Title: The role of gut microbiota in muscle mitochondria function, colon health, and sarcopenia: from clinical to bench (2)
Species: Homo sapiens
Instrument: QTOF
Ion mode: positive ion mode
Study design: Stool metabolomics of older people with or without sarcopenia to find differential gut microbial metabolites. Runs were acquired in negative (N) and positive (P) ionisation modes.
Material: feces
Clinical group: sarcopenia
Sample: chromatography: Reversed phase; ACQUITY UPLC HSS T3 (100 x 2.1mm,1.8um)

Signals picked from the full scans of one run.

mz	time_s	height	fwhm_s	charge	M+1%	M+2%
93.070	88	3.5e2	7	-	-	-
130.050	88	3.3e2	7	-	-	-
331.949	88	2.9e2	4	-	-	-
257.186	88	2.8e2	3	-	-	-
278.123	88	2.5e2	4	-	-	-
69.034	89	6.1e2	9	-	-	-
274.013	89	4.2e2	3	-	-	-
239.138	89	3.9e2	7	-	-	-
173.079	89	3.5e2	3	-	-	-
159.970	89	2.9e2	8	-	-	-
442.206	89	1.1e3	4	-	-	-
283.079	89	1.1e3	10	-	-	-
182.129	89	1.1e3	5	-	-	-
81.033	89	8.4e2	12	-	-	-
261.096	89	4.8e2	7	-	-	-
83.050	89	4.6e2	13	-	-	-
265.155	89	3.7e2	4	-	-	-
74.932	89	3.0e2	4	-	-	-
322.149	90	8.3e2	6	-	-	-
336.165	90	4.6e2	5	-	-	-
147.065	90	3.6e2	6	-	-	-
157.050	90	3.3e2	4	-	-	-
94.041	90	3.2e2	11	-	-	-
165.076	90	4.7e2	6	-	-	-
237.076	90	4.4e2	6	-	-	-
311.123	90	2.7e2	3	-	-	-
227.091	91	7.4e2	8	-	-	-
245.102	91	3.7e2	19	-	-	-
195.113	91	6.8e2	10	-	-	-
191.070	91	5.1e2	8	-	-	-
127.956	91	3.6e2	10	-	-	-
246.995	92	5.4e2	3	-	-	-
181.097	92	4.1e2	6	-	-	-
205.969	92	7.3e2	3	-	-	-
126.022	92	5.6e2	42	-	-	-
283.982	92	4.7e2	3	-	-	-
78.023	93	4.4e2	23	-	-	-
287.972	93	4.3e2	3	-	-	-
183.065	93	3.0e2	6	-	-	-
162.112	93	3.0e2	4	-	-	-
296.149	93	4.7e2	7	-	-	-
247.128	93	4.2e2	3	-	-	-
128.951	93	3.5e2	14	-	-	-
97.065	93	3.2e2	3	-	-	-
194.081	94	3.7e2	3	-	-	-
122.964	94	2.9e2	4	-	-	-
245.161	94	4.8e2	5	-	-	-
87.044	94	4.1e2	21	-	-	-
297.107	94	2.6e2	2	-	-	-
219.134	96	1.3e3	7	-	-	-
157.974	96	7.7e2	68	-	-	-
183.052	96	7.4e2	5	-	-	-
246.079	96	6.6e2	4	-	-	-
184.060	96	6.0e2	9	-	-	-
190.107	96	4.8e2	5	-	-	-
183.112	96	4.1e2	3	-	-	-
166.051	96	2.6e2	5	-	-	-
187.064	96	1.2e3	41	-	-	-
186.058	96	1.1e3	4	-	-	-
150.092	96	4.2e2	2	-	-	-
289.092	97	5.8e2	4	-	-	-
345.058	97	4.8e2	3	-	-	-
376.170	97	2.7e2	4	-	-	-
175.028	97	9.6e2	34	-	-	-
112.953	97	6.6e2	40	-	-	-
312.144	97	5.6e2	6	-	-	-
153.979	97	4.4e2	29	-	-	-
135.010	97	4.1e2	3	-	-	-
158.081	97	4.1e2	5	-	-	-
304.904	97	2.3e2	2	-	-	-
297.145	98	5.1e2	5	-	-	-
167.118	98	4.7e2	6	-	-	-
116.070	98	4.4e2	21	-	-	-
128.070	98	3.7e2	5	-	-	-
306.118	98	3.6e2	4	-	-	-
211.060	98	3.2e2	3	-	-	-
168.064	98	3.0e2	3	-	-	-
200.092	98	3.0e2	2	-	-	-
211.107	98	1.0e3	9	-	-	-
96.962	98	5.0e2	36	-	-	-
76.076	98	4.0e2	3	-	-	-
70.943	98	3.8e2	12	-	-	-
145.966	98	3.4e2	7	-	-	-
282.119	98	3.3e2	3	-	-	-
125.060	99	3.6e2	4	-	-	-
127.075	99	3.2e2	11	-	-	-
141.040	99	7.7e2	39	-	-	-
289.939	99	5.6e2	24	-	-	-
177.948	99	5.2e2	34	-	-	-
143.019	99	5.1e2	63	-	-	-
132.958	99	4.8e2	62	-	-	-
189.992	99	3.7e2	31	-	-	-
139.075	99	3.2e2	10	-	-	-
159.033	99	3.1e2	4	-	-	-
246.145	100	1.0e3	6	-	-	-
131.930	100	7.5e2	26	-	-	-
158.937	100	5.6e2	39	-	-	-
71.953	100	4.7e2	38	-	-	-
183.065	100	4.2e2	6	-	-	-
70.981	100	9.2e2	42	-	-	-
331.950	100	4.5e2	72	-	-	-
84.045	100	3.6e2	4	-	-	-
242.150	100	3.4e2	3	-	-	-
277.076	100	2.8e2	3	-	-	-
159.993	101	4.6e2	31	-	-	-
190.988	101	3.7e2	34	-	-	-
142.061	101	3.6e2	2	-	-	-
125.026	101	5.4e2	32	-	-	-
296.148	101	5.1e2	16	-	-	-
111.984	101	4.1e2	28	-	-	-
142.954	101	4.1e2	30	-	-	-
171.966	102	9.0e2	23	-	-	-
119.035	102	6.8e2	3	-	-	-
182.081	102	5.4e2	7	-	-	-
108.962	102	3.6e2	9	-	-	-
113.964	102	7.9e2	43	-	-	-
145.008	102	7.0e2	41	-	-	-
100.944	102	4.4e2	65	-	-	-
85.029	103	5.0e2	32	-	-	-
288.107	103	4.8e2	3	-	-	-
159.065	103	3.8e2	3	-	-	-
107.967	103	3.0e2	13	-	-	-
117.055	103	2.9e2	2	-	-	-
262.981	103	2.8e2	6	-	-	-
122.023	103	2.7e2	4	-	-	-
143.118	103	6.4e2	5	-	-	-
57.034	103	4.1e2	2	-	-	-
245.983	103	3.7e2	4	-	-	-
209.102	103	3.2e2	2	-	-	-
170.997	104	7.4e2	5	-	-	-
171.981	104	5.3e2	40	-	-	-
109.028	104	4.4e2	4	-	-	-
74.061	104	2.8e2	3	-	-	-
293.150	104	5.5e2	5	-	-	-
95.049	104	3.8e2	7	-	-	-
81.070	104	3.7e2	7	-	-	-
83.050	104	3.3e2	2	-	-	-
206.034	104	3.1e2	2	-	-	-
87.044	104	2.5e2	3	-	-	-
170.002	105	7.5e2	3	-	-	-
200.023	105	4.1e2	50	-	-	-
187.081	105	3.5e2	2	-	-	-
101.060	105	4.4e2	6	-	-	-
115.954	106	4.6e2	49	-	-	-
272.937	106	3.9e2	13	-	-	-
217.039	106	3.4e2	9	-	-	-
159.113	106	2.6e2	2	-	-	-
70.958	106	7.9e2	35	-	-	-
209.129	106	7.9e2	4	-	-	-
69.994	106	6.7e2	23	-	-	-
211.084	106	4.8e2	3	-	-	-
91.015	106	3.7e2	22	-	-	-
255.138	106	3.3e2	4	-	-	-
197.080	106	2.8e2	5	-	-	-
191.022	107	5.0e2	40	-	-	-
390.652	107	3.4e2	4	-	-	-
156.139	107	3.4e2	3	-	-	-
178.086	107	4.9e2	6	-	-	-
456.185	108	5.8e2	5	-	-	-
137.064	108	5.4e2	10	-	-	-
275.196	108	4.4e2	3	-	-	-
175.008	108	1.1e3	4	-	-	-
210.050	108	9.7e2	4	-	-	-
253.155	108	8.0e2	4	-	-	-
188.069	108	5.9e2	3	-	-	-
285.094	108	5.8e2	11	-	-	-
286.035	108	5.3e2	4	-	-	-
248.077	108	5.1e2	3	-	-	-
279.018	108	4.4e2	4	-	-	-
324.144	108	3.8e2	6	-	-	-
481.187	108	3.7e2	6	-	-	-
105.070	108	3.2e2	2	-	-	-
187.964	108	2.7e2	2	-	-	-
369.111	109	1.1e3	3	-	-	-
267.029	109	1.1e3	4	-	-	-
105.045	109	8.1e2	3	-	-	-
280.026	109	7.2e2	3	-	-	-
119.073	109	5.3e2	3	-	-	-
361.022	109	3.3e2	2	-	-	-
170.081	109	3.3e2	8	-	-	-
289.010	109	3.9e2	2	-	-	-
177.102	109	3.6e2	3	-	-	-
475.142	109	2.8e2	2	-	-	-
239.139	110	3.2e2	3	-	-	-
258.217	110	8.5e2	4	-	-	-
148.076	111	7.6e2	5	-	-	-
211.105	111	4.4e2	4	-	-	-
417.136	111	4.1e2	3	-	-	-
254.103	111	3.3e2	2	-	-	-
53.020	111	6.4e2	32	-	-	-
122.965	111	4.2e2	18	-	-	-
320.180	111	3.7e2	2	-	-	-
250.106	111	3.6e2	3	-	-	-
215.990	111	3.4e2	5	-	-	-
180.978	112	1.2e3	39	-	-	-
142.976	112	1.2e3	37	-	-	-
102.969	112	8.3e2	39	-	-	-
68.995	112	6.1e2	9	-	-	-
136.923	112	4.3e2	38	-	-	-
263.096	112	3.9e2	3	-	-	-
95.049	112	3.6e2	4	-	-	-
300.143	112	3.0e2	2	-	-	-
158.021	112	2.9e2	19	-	-	-
278.186	112	6.4e2	3	-	-	-
139.075	112	6.1e2	4	-	-	-
237.077	112	4.1e2	2	-	-	-
181.095	112	4.0e2	3	-	-	-
81.070	112	3.9e2	6	-	-	-
217.038	112	3.7e2	5	-	-	-
189.992	112	3.3e2	7	-	-	-
194.067	113	8.4e2	4	-	-	-
290.160	113	5.1e2	4	-	-	-
74.061	113	4.2e2	3	-	-	-
316.223	113	3.6e2	2	-	-	-
141.005	113	3.3e2	23	-	-	-
84.045	113	3.1e2	2	-	-	-
212.992	113	2.9e2	4	-	-	-
129.055	113	9.4e2	3	-	-	-
81.033	113	8.1e2	4	-	-	-
109.028	113	7.4e2	3	-	-	-
83.050	113	5.3e2	16	-	-	-
227.091	113	4.7e2	11	-	-	-
203.059	113	4.6e2	2	-	-	-
69.034	113	4.4e2	4	-	-	-
191.070	113	4.3e2	2	-	-	-
225.121	113	3.6e2	4	-	-	-
318.164	113	3.4e2	2	-	-	-
154.050	114	1.1e3	4	-	-	-
85.029	114	4.2e2	2	-	-	-
210.121	114	3.7e2	2	-	-	-
231.084	114	1.3e3	4	-	-	-
231.134	114	1.2e3	3	-	-	-
171.113	114	1.1e3	3	-	-	-
253.116	114	7.0e2	4	-	-	-
212.079	114	5.2e2	2	-	-	-
382.150	114	4.8e2	2	-	-	-
197.080	114	4.7e2	5	-	-	-
127.956	114	3.2e2	2	-	-	-
229.154	115	1.3e3	4	-	-	-
150.067	115	9.1e2	2	-	-	-
281.149	115	5.7e2	4	-	-	-
249.126	115	5.7e2	5	-	-	-
254.111	115	1.2e3	3	-	-	-
311.073	115	5.9e2	12	-	-	-
86.061	115	3.0e2	4	-	-	-
317.182	116	4.7e2	6	-	-	-
215.212	116	4.2e2	4	-	-	-
219.113	116	8.2e2	7	-	-	-
72.045	117	9.6e2	5	-	-	-
431.018	117	7.0e2	4	-	-	-
237.123	117	6.3e2	4	-	-	-
218.118	117	4.7e2	3	-	-	-
324.009	117	4.3e2	4	-	-	-
203.117	117	3.8e2	3	-	-	-
403.972	117	3.7e2	3	-	-	-
439.123	117	3.5e2	2	-	-	-
258.065	117	3.2e2	3	-	-	-
284.109	117	1.2e3	4	-	-	-
98.536	117	9.7e2	4	-	-	-
389.007	117	9.2e2	4	-	-	-
289.040	117	9.0e2	4	-	-	-
348.053	117	8.3e2	4	-	-	-
373.030	117	7.2e2	5	-	-	-
231.019	117	7.0e2	4	-	-	-
205.133	117	6.7e2	5	-	-	-
174.000	117	5.8e2	3	-	-	-
288.032	117	5.4e2	4	-	-	-
374.133	117	5.2e2	2	-	-	-
109.991	117	5.2e2	3	-	-	-
351.084	117	4.7e2	2	-	-	-
291.037	117	4.6e2	2	-	-	-
434.175	117	3.5e2	2	-	-	-
55.055	118	7.8e2	5	-	-	-
256.086	118	7.5e2	5	-	-	-
450.151	118	6.8e2	3	-	-	-
221.126	118	6.5e2	3	-	-	-
314.159	118	5.9e2	4	-	-	-
455.100	118	5.1e2	3	-	-	-
356.032	118	5.0e2	5	-	-	-
271.034	118	4.8e2	3	-	-	-
252.055	118	4.7e2	2	-	-	-
248.985	118	4.2e2	6	-	-	-
235.992	118	4.0e2	3	-	-	-
56.050	118	4.0e2	3	-	-	-
239.070	118	2.7e2	2	-	-	-
295.011	118	9.6e2	5	-	-	-
90.029	118	8.9e2	4	-	-	-
300.144	118	7.5e2	4	-	-	-
242.113	118	6.5e2	4	-	-	-
202.037	118	4.9e2	4	-	-	-
189.971	118	4.8e2	4	-	-	-
390.652	118	4.8e2	6	-	-	-
283.021	118	3.5e2	4	-	-	-
260.160	119	1.2e3	3	-	-	-
252.084	119	6.3e2	3	-	-	-
152.071	119	5.1e2	3	-	-	-
107.967	119	4.1e2	24	-	-	-
292.154	120	5.8e2	4	-	-	-
158.937	120	4.8e2	33	-	-	-
330.155	120	3.4e2	3	-	-	-
448.204	121	1.1e3	5	-	-	-
480.187	121	8.6e2	5	-	-	-
279.134	121	4.7e2	6	-	-	-
94.041	121	3.2e2	17	-	-	-
232.084	121	3.1e2	2	-	-	-
281.106	121	8.0e2	4	-	-	-
69.995	121	6.2e2	19	-	-	-
142.087	121	5.1e2	4	-	-	-
323.160	121	3.1e2	3	-	-	-
118.086	122	5.8e2	18	-	-	-
144.065	122	4.1e2	2	-	-	-
170.996	122	3.7e2	2	-	-	-
78.023	122	2.3e2	3	-	-	-
258.169	122	1.0e3	3	-	-	-
332.181	122	6.1e2	3	-	-	-
155.045	122	5.0e2	3	-	-	-
84.045	122	4.9e2	5	-	-	-
86.061	122	4.4e2	7	-	-	-
219.098	122	3.6e2	2	-	-	-
141.066	122	3.6e2	8	-	-	-
258.171	123	9.2e2	3	-	-	-
129.055	123	3.4e2	3	-	-	-
318.165	123	2.8e2	2	-	-	-
189.992	123	2.6e2	3	-	-	-
130.159	123	2.6e2	4	-	-	-
165.076	123	6.9e2	3	-	-	-
202.107	123	3.9e2	3	-	-	-
91.015	123	3.4e2	21	-	-	-
127.956	123	2.7e2	4	-	-	-
81.017	124	4.0e2	18	-	-	-
289.091	124	4.0e2	3	-	-	-
215.990	124	2.9e2	13	-	-	-
248.175	125	4.5e2	4	-	-	-
354.152	125	4.4e2	2	-	-	-
74.932	125	3.1e2	12	-	-	-
70.065	125	4.6e2	23	-	-	-
196.097	125	4.2e2	7	-	-	-
239.090	125	4.0e2	17	-	-	-
348.176	125	3.9e2	2	-	-	-
295.201	125	3.9e2	2	-	-	-
262.981	125	3.5e2	12	-	-	-
319.131	126	6.8e2	5	-	-	-
111.984	126	3.8e2	17	-	-	-
101.008	126	3.3e2	8	-	-	-
409.146	126	9.0e2	3	-	-	-
204.069	126	8.6e2	3	-	-	-
81.034	126	6.6e2	11	-	-	-
159.993	126	4.9e2	66	-	-	-
71.953	126	4.3e2	112	-	-	-
253.117	126	3.8e2	2	-	-	-
131.930	127	7.5e2	24	-	-	-
289.939	127	4.7e2	61	-	-	-
126.022	127	4.4e2	20	-	-	-
345.214	127	3.4e2	2	-	-	-
259.940	127	3.3e2	4	-	-	-
195.064	127	2.9e2	4	-	-	-
457.130	128	5.4e2	6	-	-	-
452.175	128	4.7e2	5	-	-	-
191.022	128	4.7e2	57	-	-	-
330.155	128	4.1e2	2	-	-	-
289.092	128	2.8e2	3	-	-	-
320.133	128	2.7e2	5	-	-	-
338.967	128	2.7e2	4	-	-	-
109.029	128	6.1e2	4	-	-	-
155.070	128	4.4e2	17	-	-	-
253.070	128	3.7e2	5	-	-	-
85.029	129	1.1e3	3	-	-	-
375.186	129	5.8e2	11	-	-	-
145.049	129	5.5e2	3	-	-	-
100.973	129	3.4e2	2	-	-	-
181.072	129	6.4e2	2	-	-	-
318.166	129	6.3e2	6	-	-	-
206.118	129	4.9e2	3	-	-	-
294.144	129	3.8e2	3	-	-	-
122.965	130	4.5e2	57	-	-	-
96.962	130	4.4e2	21	-	-	-
164.093	130	4.3e2	3	-	-	-
153.980	130	3.7e2	20	-	-	-
181.085	130	4.6e2	14	-	-	-
78.023	130	4.4e2	3	-	-	-
141.005	130	3.3e2	15	-	-	-
253.152	131	9.4e2	3	-	-	-
195.101	131	3.4e2	3	-	-	-
121.029	131	1.3e3	4	-	-	-
223.107	131	4.5e2	2	-	-	-
238.072	131	2.8e2	2	-	-	-
136.923	132	4.4e2	41	-	-	-
304.187	132	3.9e2	4	-	-	-
162.054	132	3.6e2	2	-	-	-
331.197	132	3.5e2	2	-	-	-
126.999	132	3.4e2	18	-	-	-
177.948	132	5.7e2	57	-	-	-
109.064	132	3.3e2	4	-	-	-
83.050	133	8.6e2	3	-	-	-
194.038	133	5.8e2	7	-	-	-
286.164	133	4.8e2	3	-	-	-
103.039	133	4.5e2	2	-	-	-
113.060	133	3.3e2	14	-	-	-
284.197	133	5.9e2	4	-	-	-
97.065	133	4.0e2	11	-	-	-
